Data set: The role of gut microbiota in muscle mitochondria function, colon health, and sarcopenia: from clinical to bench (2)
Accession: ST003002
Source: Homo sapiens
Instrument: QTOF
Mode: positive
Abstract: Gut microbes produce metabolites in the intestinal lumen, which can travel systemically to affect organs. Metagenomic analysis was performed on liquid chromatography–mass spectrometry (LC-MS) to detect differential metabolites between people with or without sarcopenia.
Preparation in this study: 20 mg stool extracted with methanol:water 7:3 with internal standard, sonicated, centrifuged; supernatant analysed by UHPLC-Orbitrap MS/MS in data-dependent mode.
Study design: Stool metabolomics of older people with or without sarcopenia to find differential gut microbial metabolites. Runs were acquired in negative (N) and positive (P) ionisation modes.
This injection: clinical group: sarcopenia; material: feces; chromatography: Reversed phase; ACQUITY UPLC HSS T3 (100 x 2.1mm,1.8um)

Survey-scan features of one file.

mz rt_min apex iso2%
351.214 5.13 3.0e2 -
162.031 5.14 1.0e3 -
345.051 5.14 3.9e2 -
309.168 5.14 2.8e2 -
306.092 5.15 1.1e3 -
349.176 5.15 5.9e2 -
319.164 5.15 5.5e2 -
98.070 5.15 5.2e2 -
207.158 5.15 3.0e2 -
349.198 5.16 5.2e2 -
295.152 5.16 3.7e2 -
565.335 5.16 2.6e2 -
605.331 5.17 7.6e2 -
331.164 5.17 3.6e2 -
381.187 5.17 3.3e2 -
225.148 5.18 5.6e2 -
265.141 5.18 4.4e2 -
262.981 5.18 3.3e2 -
267.157 5.18 4.5e2 -
345.144 5.19 4.8e2 -
130.159 5.19 3.7e2 -
468.248 5.19 3.1e2 -
351.214 5.19 2.9e2 -
577.336 5.20 1.0e3 -
266.102 5.20 4.7e2 -
333.181 5.21 5.1e2 -
565.336 5.21 3.7e2 -
211.169 5.21 3.6e2 -
565.369 5.22 4.6e2 -
279.157 5.22 3.3e2 -
193.121 5.22 3.2e2 -
82.998 5.22 3.2e2 -
353.153 5.22 3.0e2 -
424.258 5.23 1.1e3 -
251.163 5.23 4.9e2 -
563.353 5.23 4.9e2 -
605.294 5.23 3.6e2 -
363.178 5.23 2.7e2 -
330.149 5.23 3.8e2 -
187.064 5.23 3.7e2 -
579.350 5.24 9.7e2 -
479.262 5.24 9.2e2 -
501.245 5.24 7.2e2 -
496.289 5.24 5.3e2 -
549.374 5.24 3.5e2 -
181.123 5.24 3.2e2 -
255.160 5.24 3.2e2 -
465.283 5.26 5.9e2 -
186.119 5.26 3.1e2 -
561.338 5.26 2.7e2 -
383.198 5.27 7.3e2 -
104.993 5.27 4.8e2 -
399.191 5.28 8.6e2 -
423.189 5.28 7.1e2 -
180.101 5.28 6.4e2 -
95.085 5.28 4.6e2 -
283.189 5.28 3.3e2 -
607.311 5.28 7.1e2 -
305.178 5.28 4.5e2 -
303.170 5.28 4.0e2 -
281.174 5.28 3.8e2 -
211.133 5.28 3.0e2 -
347.183 5.29 4.7e2 -
407.137 5.30 1.4e3 -
431.134 5.30 8.5e2 -
377.126 5.30 6.8e2 -
345.180 5.30 3.0e2 -
196.065 5.31 9.8e2 -
155.038 5.32 1.4e3 -
237.040 5.32 1.2e3 -
313.027 5.32 8.5e2 -
377.280 5.32 5.5e2 -
397.183 5.32 4.6e2 -
215.059 5.32 4.6e2 -
629.292 5.32 4.0e2 -
319.043 5.32 4.0e2 -
161.055 5.33 8.7e2 -
775.364 5.33 4.8e2 -
569.308 5.33 1.1e3 -
357.178 5.33 1.0e3 -
195.039 5.34 5.9e2 -
99.980 5.34 3.4e2 -
317.150 5.34 2.9e2 -
200.164 5.35 5.2e2 -
281.174 5.35 2.9e2 -
481.278 5.36 6.7e2 -
448.305 5.37 4.5e2 -
503.260 5.37 3.4e2 -
222.147 5.37 3.2e2 -
241.097 5.38 1.2e3 -
571.324 5.38 9.5e2 -
253.142 5.39 3.1e2 -
211.133 5.39 3.0e2 -
367.209 5.40 5.6e2 -
467.300 5.40 5.4e2 -
292.227 5.40 4.7e2 -
102.969 5.40 2.7e2 -
81.070 5.41 4.6e2 -
216.195 5.41 4.3e2 -
425.250 5.42 3.6e2 -
